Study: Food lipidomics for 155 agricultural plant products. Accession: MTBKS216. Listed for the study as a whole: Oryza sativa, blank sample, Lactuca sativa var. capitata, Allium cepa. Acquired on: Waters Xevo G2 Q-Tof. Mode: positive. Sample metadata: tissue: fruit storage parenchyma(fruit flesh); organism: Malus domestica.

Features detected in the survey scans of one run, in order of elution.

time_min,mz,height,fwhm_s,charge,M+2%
10.53,836.769,3.3e2,2,-,-
10.53,170.155,2.6e2,1,-,-
10.53,108.906,2.4e2,2,-,-
10.54,128.107,6.3e2,3,-,-
10.54,419.314,2.5e2,3,-,-
10.54,151.119,3.9e2,2,-,-
10.54,195.124,3.8e2,2,-,-
10.54,301.220,3.4e2,2,-,-
10.55,151.124,6.1e2,3,-,-
10.55,155.118,3.0e2,4,-,-
10.56,170.135,7.2e2,1,-,-
10.56,207.160,3.6e2,2,-,-
10.56,155.113,2.1e2,3,-,-
10.57,125.108,3.0e2,4,-,-
10.57,206.154,2.3e2,3,-,-
10.57,209.081,2.7e2,2,-,-
10.57,714.497,2.2e2,2,-,-
10.58,419.323,2.6e2,2,-,-
10.58,413.259,2.4e2,1,-,-
10.58,183.150,5.2e2,5,-,-
10.59,139.120,5.7e2,3,-,-
10.59,279.161,4.1e2,3,-,-
10.59,338.343,4.1e2,4,-,-
10.59,217.106,2.1e2,4,-,-
10.60,195.124,2.7e2,3,-,-
10.61,183.152,6.1e2,3,-,-
10.61,1588.459,2.1e2,1,-,-
10.61,936.916,2.0e2,3,-,-
10.62,427.371,3.6e2,3,-,-
10.62,125.105,3.2e2,1,-,-
10.63,158.154,2.2e2,1,-,-
10.63,171.149,6.6e2,12,-,-
10.63,251.190,2.6e2,2,-,-
10.64,167.035,4.3e2,5,-,-
10.64,156.140,3.9e2,3,-,-
10.64,279.166,4.5e2,2,-,-
10.64,125.110,3.2e2,2,-,-
10.64,937.902,2.5e2,2,1,-
10.64,936.888,2.2e2,2,-,-
10.65,171.152,5.9e2,3,-,-
10.65,129.106,3.7e2,2,-,-
10.65,114.088,3.3e2,1,-,-
10.65,225.147,2.1e2,3,-,-
10.66,199.170,2.8e2,5,-,-
10.66,450.358,3.6e2,2,-,-
10.67,142.123,3.6e2,4,-,-
10.68,279.153,3.2e2,5,-,-
10.68,392.288,3.3e2,5,-,-
10.69,156.134,2.9e2,2,-,-
10.69,338.336,2.7e2,3,-,-
10.70,158.154,2.1e2,3,-,-
10.70,111.093,3.2e2,7,-,-
10.70,301.208,3.0e2,2,-,-
10.70,198.161,2.6e2,2,-,-
10.71,301.215,5.5e2,3,-,-
10.71,125.107,4.3e2,4,-,-
10.71,139.124,4.0e2,4,-,-
10.71,183.148,4.9e2,3,-,-
10.71,936.892,3.4e2,4,1,-
10.71,129.101,4.0e2,5,-,-
10.72,199.166,2.9e2,5,-,-
10.72,1217.943,2.7e2,3,1,-
10.72,206.153,2.3e2,3,-,-
10.72,1128.073,6.6e2,4,-,-
10.73,219.173,3.6e2,1,-,-
10.73,235.162,2.1e2,2,-,-
10.74,279.162,2.9e2,2,-,-
10.74,129.098,2.1e2,2,-,-
10.74,427.378,5.0e2,8,-,-
10.74,1021.892,2.7e2,1,-,-
10.74,962.895,2.7e2,2,-,-
10.74,285.210,2.2e2,2,-,-
10.75,151.123,4.8e2,3,-,-
10.75,758.579,2.4e2,3,-,-
10.75,114.088,2.2e2,4,-,-
10.76,392.287,4.2e2,4,-,-
10.76,155.116,3.3e2,2,-,-
10.76,171.136,2.3e2,1,-,-
10.76,1129.059,2.9e2,2,-,-
10.76,248.162,2.0e2,3,-,-
10.77,392.273,4.9e2,2,-,-
10.77,111.088,3.8e2,4,-,-
10.77,279.168,3.4e2,2,-,-
10.77,237.107,2.6e2,3,-,-
10.77,251.188,6.8e2,2,-,-
10.77,1215.936,5.4e2,2,-,-
10.78,111.094,3.7e2,5,-,-
10.78,301.220,3.4e2,2,-,-
10.78,125.105,4.6e2,3,-,-
10.78,1127.040,4.3e2,2,-,-
10.78,146.118,4.0e2,2,-,-
10.78,158.151,2.1e2,6,-,-
10.79,137.106,3.6e2,2,-,-
10.81,142.122,4.5e2,6,-,-
10.81,338.345,3.7e2,2,-,-
10.81,114.090,3.4e2,3,-,-
10.81,951.925,2.1e2,3,-,-
10.81,155.117,3.7e2,4,-,-
10.81,111.091,3.2e2,2,-,-
10.81,114.095,2.3e2,4,-,-
10.82,155.121,3.5e2,4,-,-
10.82,139.040,2.2e2,2,-,-
10.82,129.103,3.7e2,1,-,-
10.82,188.204,3.0e2,1,-,-
10.82,199.172,2.0e2,2,-,-
10.83,979.881,6.6e2,5,-,-
10.83,207.155,3.0e2,3,-,-
10.83,167.033,4.9e2,3,-,-
10.83,195.124,2.7e2,3,-,-
10.84,151.125,3.5e2,3,-,-
10.84,1019.927,3.3e2,4,-,-
10.84,129.098,2.9e2,3,-,-
10.84,139.046,2.6e2,2,-,-
10.84,158.157,2.3e2,4,-,-
10.84,147.927,6.2e2,2,-,-
10.84,183.146,2.6e2,2,-,-
10.85,979.904,7.5e2,5,-,-
10.85,183.152,3.5e2,4,-,-
10.85,978.867,7.4e2,1,-,-
10.85,428.376,5.7e2,2,-,-
10.85,338.342,2.5e2,3,-,-
10.85,116.105,2.2e2,2,-,-
10.86,978.920,6.6e2,1,-,-
10.86,1020.911,4.5e2,4,-,-
10.86,199.168,3.1e2,2,-,-
10.86,125.106,3.8e2,3,-,-
10.86,980.910,2.6e2,2,-,-
10.86,950.913,2.4e2,2,-,-
10.87,1070.762,2.4e2,2,-,-
10.87,1069.776,4.1e2,2,-,-
10.87,517.289,2.1e2,1,-,-
10.88,171.148,6.8e2,2,-,-
10.89,156.139,2.7e2,2,-,-
10.89,139.125,4.0e2,3,-,-
10.89,125.102,2.9e2,3,-,-
10.90,1020.948,3.8e2,3,-,-
10.90,167.033,3.6e2,2,-,-
10.90,128.107,5.7e2,9,-,-
10.90,129.102,5.2e2,3,-,-
10.90,427.377,4.6e2,6,-,-
10.90,199.171,3.6e2,2,-,-
10.91,251.185,3.7e2,2,-,-
10.91,137.110,2.2e2,2,-,-
10.92,978.905,3.4e2,1,-,-
10.92,139.121,5.9e2,7,-,-
10.92,167.036,2.8e2,7,-,-
10.93,125.107,3.0e2,3,-,-
10.93,207.155,2.3e2,2,-,-
10.93,149.019,5.4e2,2,-,-
10.94,978.919,2.7e2,2,-,-
10.94,170.155,2.4e2,2,-,-
10.94,237.106,2.2e2,3,-,-
10.94,137.105,2.1e2,2,-,-
10.94,118.084,2.8e2,1,-,-
10.94,183.152,3.2e2,2,-,-
10.94,129.107,2.5e2,2,-,-
10.94,450.354,2.1e2,2,-,-
10.95,198.154,3.4e2,2,-,-
10.95,206.158,3.3e2,2,-,-
10.95,950.903,2.3e2,3,-,-
10.96,279.164,3.3e2,2,-,-
10.97,125.109,3.8e2,2,-,-
10.97,301.216,4.7e2,2,-,-
10.97,137.110,2.3e2,3,-,-
10.99,151.121,7.1e2,3,-,-
10.99,114.088,2.0e2,2,-,-
10.99,183.145,3.6e2,2,-,-
10.99,151.127,3.3e2,2,-,-
10.99,825.768,2.5e2,2,-,-
10.99,195.129,2.4e2,3,-,-
11.00,392.283,5.1e2,2,-,-
11.00,155.119,4.7e2,3,-,-
11.00,450.359,4.2e2,2,-,-
11.00,198.155,2.0e2,2,-,-
11.02,111.093,3.2e2,9,-,-
11.02,428.369,3.4e2,2,-,-
11.03,183.104,4.9e2,2,-,-
11.03,427.377,4.4e2,4,-,-
11.03,125.109,2.9e2,2,-,-
11.03,198.160,2.1e2,3,-,-
11.03,137.109,3.4e2,3,-,-
11.03,142.125,2.2e2,6,-,-
11.05,128.106,4.3e2,4,-,-
11.05,251.169,2.4e2,3,-,-
11.05,114.092,5.0e2,2,-,-
11.05,139.121,2.4e2,4,-,-
11.06,170.137,7.1e2,2,-,-
11.06,279.154,5.6e2,2,-,-
11.06,217.110,2.7e2,3,-,-
11.07,155.122,4.6e2,2,-,-
11.07,219.177,3.4e2,1,-,-
11.07,301.212,3.6e2,2,-,-
11.07,392.289,3.5e2,3,-,-
11.07,428.362,2.0e2,3,-,-
11.08,301.218,5.2e2,2,-,-
11.08,139.122,5.1e2,3,-,-
11.08,125.106,4.7e2,8,-,-
11.08,199.171,4.2e2,4,-,-
11.08,156.138,2.4e2,2,-,-
11.09,118.088,3.1e2,3,-,-
11.09,171.147,5.9e2,2,-,-
11.10,128.104,4.6e2,3,-,-
11.10,279.151,2.9e2,2,-,-
11.10,155.119,3.4e2,2,-,-
11.10,714.525,2.1e2,3,-,-
11.11,338.340,3.2e2,2,-,-
11.11,156.142,3.0e2,5,-,-
11.11,142.127,2.7e2,4,-,-
11.11,149.932,6.9e2,3,-,-
11.11,149.023,7.1e2,16,-,-
11.11,183.147,5.6e2,3,-,-
11.12,111.094,3.6e2,1,-,-
11.12,279.162,3.3e2,4,-,-
11.12,169.137,7.1e2,3,-,-
11.12,201.112,2.1e2,1,-,-
11.13,155.115,4.9e2,3,-,-
11.13,158.156,3.4e2,3,-,-
11.14,128.108,5.9e2,2,-,-
11.14,195.123,3.2e2,2,-,-
11.14,155.120,3.1e2,4,-,-
11.14,427.375,4.5e2,4,-,-
11.14,371.311,2.2e2,2,-,-
11.15,253.183,2.2e2,2,-,-
11.15,207.151,3.3e2,2,-,-
11.16,199.166,2.7e2,5,-,-
11.16,156.134,2.4e2,4,-,-
11.16,964.904,2.3e2,2,-,-
11.17,125.106,6.8e2,2,-,-
11.18,183.148,4.0e2,4,-,-
11.18,450.359,5.7e2,2,-,-
11.19,285.224,2.5e2,3,-,-
11.19,279.096,2.1e2,2,-,-
11.19,338.340,2.2e2,4,-,-
11.20,279.158,4.7e2,2,-,-
11.20,170.155,2.1e2,2,-,-
11.20,137.110,2.4e2,5,-,-
11.20,185.114,2.2e2,2,-,-
11.21,226.178,5.5e2,1,-,-
11.21,207.165,4.3e2,2,-,-
11.21,392.289,3.7e2,7,-,-
11.21,137.107,2.4e2,6,-,-
11.21,131.034,2.8e2,2,-,-
11.21,995.922,2.2e2,2,-,-
11.22,125.105,4.9e2,3,-,-
11.23,1045.778,3.5e2,2,-,-
11.23,118.086,2.4e2,1,-,-
11.23,191.069,2.1e2,2,-,-
11.24,450.351,4.2e2,3,-,-
11.24,155.121,5.3e2,2,-,-
11.24,169.129,4.7e2,2,-,-
11.24,199.172,2.9e2,4,-,-
11.24,1045.804,2.2e2,1,-,-
11.25,1046.787,3.1e2,1,-,-
11.25,151.123,6.8e2,3,-,-
11.25,956.889,4.0e2,2,-,-
11.25,139.126,3.2e2,3,-,-
11.26,997.934,2.8e2,1,-,-
11.27,149.026,7.2e2,7,-,-
11.27,392.295,3.7e2,3,-,-
11.27,517.288,2.6e2,1,-,-
11.27,1006.906,2.1e2,2,-,-
11.27,996.918,3.2e2,4,-,-
11.27,139.121,3.0e2,4,-,-
11.28,207.161,3.3e2,2,-,-
11.28,997.953,2.8e2,2,-,-
11.29,171.139,5.2e2,2,-,-
11.29,129.106,6.9e2,2,-,-
11.29,153.138,3.0e2,2,-,-
11.29,158.154,2.3e2,3,-,-
11.29,137.109,2.2e2,3,-,-
11.30,167.030,3.5e2,2,-,-
11.30,301.216,2.4e2,2,-,-
11.30,125.107,4.2e2,3,-,-
11.30,199.163,3.3e2,1,-,-
11.30,1047.889,2.7e2,2,-,-
11.30,981.917,2.5e2,2,1,-
11.31,128.108,6.5e2,3,-,-
11.31,171.147,4.2e2,5,-,-
11.31,392.281,3.4e2,4,-,-
11.31,137.106,2.4e2,3,-,-
11.31,209.155,2.1e2,3,-,-
11.31,995.921,2.0e2,2,-,-
11.32,111.091,3.9e2,4,-,-
11.32,129.105,3.6e2,8,-,-
11.32,393.282,3.1e2,1,-,-
11.33,183.145,4.1e2,2,-,-
11.33,114.093,3.1e2,4,-,-
11.33,1033.930,3.0e2,4,-,-
11.33,219.174,2.4e2,7,-,-
11.33,338.341,5.2e2,3,-,-
11.34,142.121,3.2e2,4,-,-
11.34,279.157,2.9e2,5,-,-
11.34,1048.925,2.5e2,4,-,-
11.36,171.148,5.2e2,2,-,-
11.36,114.094,3.3e2,3,-,-
11.36,1008.908,2.2e2,3,-,-
11.36,151.123,5.0e2,5,-,-
11.37,149.023,7.7e2,11,-,-
11.37,517.286,2.9e2,2,-,-
11.37,158.157,2.0e2,4,-,-
11.39,171.151,4.6e2,4,-,-
11.39,301.226,2.9e2,3,-,-
11.39,158.159,2.2e2,2,-,-
11.40,301.211,4.2e2,6,-,-
11.40,137.109,2.8e2,2,-,-
11.40,199.172,4.8e2,3,-,-
11.42,338.340,6.7e2,1,-,-
11.42,183.148,5.5e2,2,-,-
11.42,519.282,2.3e2,2,-,-
11.42,151.126,3.8e2,4,-,-
11.42,131.036,3.2e2,2,-,-
11.43,158.154,3.2e2,2,-,-
11.44,171.148,4.4e2,4,-,-
11.44,167.036,4.9e2,2,-,-
11.45,279.161,4.2e2,5,-,-
11.45,449.332,3.2e2,2,-,-
11.45,142.123,2.5e2,6,-,-
11.45,201.163,2.3e2,2,-,-
11.45,139.122,4.5e2,3,-,-
11.45,171.137,2.3e2,2,-,-
11.46,693.429,2.7e2,2,-,-
11.46,167.031,4.2e2,2,-,-
11.46,114.090,2.5e2,3,-,-
11.46,219.176,2.4e2,3,-,-
11.47,301.226,2.5e2,1,-,-
11.48,450.363,3.0e2,5,-,-
11.48,129.102,4.0e2,4,-,-
11.48,199.171,3.8e2,3,-,-
11.49,151.123,5.3e2,3,-,-
11.49,125.109,4.1e2,2,-,-
11.50,149.926,5.4e2,2,-,-
11.50,183.152,4.2e2,3,-,-
11.50,156.139,2.6e2,2,-,-
11.51,449.337,2.9e2,2,-,-
11.51,149.936,3.3e2,2,-,-
11.51,155.119,4.0e2,5,-,-
11.52,279.161,4.3e2,5,-,-
11.52,392.288,4.2e2,4,-,-
11.52,158.154,3.0e2,3,-,-
11.53,207.158,3.9e2,1,-,-
11.53,451.355,2.5e2,1,-,-
11.54,183.149,4.8e2,2,-,-
11.54,111.093,2.5e2,4,-,-
11.54,338.341,3.7e2,3,-,-
11.55,427.380,4.4e2,3,-,-
11.55,714.521,2.9e2,3,-,-
11.55,137.107,3.5e2,4,-,-
11.55,241.199,3.1e2,3,-,-
11.55,450.343,2.9e2,2,-,-
11.56,188.961,6.5e2,7,-,-
11.57,128.105,6.0e2,6,-,-
11.57,209.085,2.4e2,2,-,-
11.58,195.123,3.1e2,2,-,-
11.58,142.126,2.5e2,3,-,-
11.58,150.027,2.3e2,2,-,-
11.58,149.023,7.0e2,5,-,-
11.58,156.138,4.6e2,2,-,-
11.58,167.028,5.6e2,2,-,-
11.58,111.092,3.9e2,2,-,-
11.59,170.133,7.5e2,1,-,-
11.59,199.168,4.6e2,2,-,-
11.59,114.091,2.2e2,1,-,-
11.59,206.150,2.0e2,3,-,-
11.59,392.295,2.8e2,2,-,-
11.60,217.114,3.9e2,2,-,-
11.60,1364.287,3.0e2,1,-,-
11.61,129.104,4.5e2,3,-,-
11.61,111.089,3.1e2,5,-,-
11.61,170.127,7.4e2,2,-,-
11.61,156.141,4.4e2,1,-,-
11.61,338.345,3.6e2,2,-,-
11.61,163.128,2.5e2,2,-,-
11.62,413.266,2.0e2,1,-,-
11.63,183.149,5.4e2,3,-,-
11.63,237.187,3.1e2,2,-,-
11.63,450.352,2.7e2,2,-,-
11.63,151.101,2.2e2,2,-,-
11.64,155.119,4.8e2,2,-,-
11.64,279.157,3.3e2,2,-,-
11.64,157.133,2.5e2,3,-,-
11.64,251.185,2.9e2,2,-,-
11.65,191.071,2.5e2,3,-,-
11.65,199.166,3.2e2,3,-,-
11.66,309.227,5.0e2,3,-,-
11.66,183.144,4.5e2,3,-,-
11.66,427.365,4.4e2,2,-,-
11.66,125.108,3.9e2,3,-,-
11.66,219.168,2.7e2,1,-,-
11.67,111.092,5.0e2,3,-,-
11.67,338.344,4.1e2,2,-,-
11.67,207.159,3.2e2,5,-,-
11.67,171.155,3.3e2,2,-,-
11.67,153.138,2.7e2,2,-,-
11.68,114.092,3.6e2,1,-,-
11.68,139.077,2.5e2,3,-,-
11.68,169.138,7.6e2,4,-,-
11.68,167.033,5.4e2,2,-,-
11.68,139.052,2.6e2,1,-,-
11.68,419.325,2.3e2,2,-,-
11.69,171.135,2.2e2,2,-,-
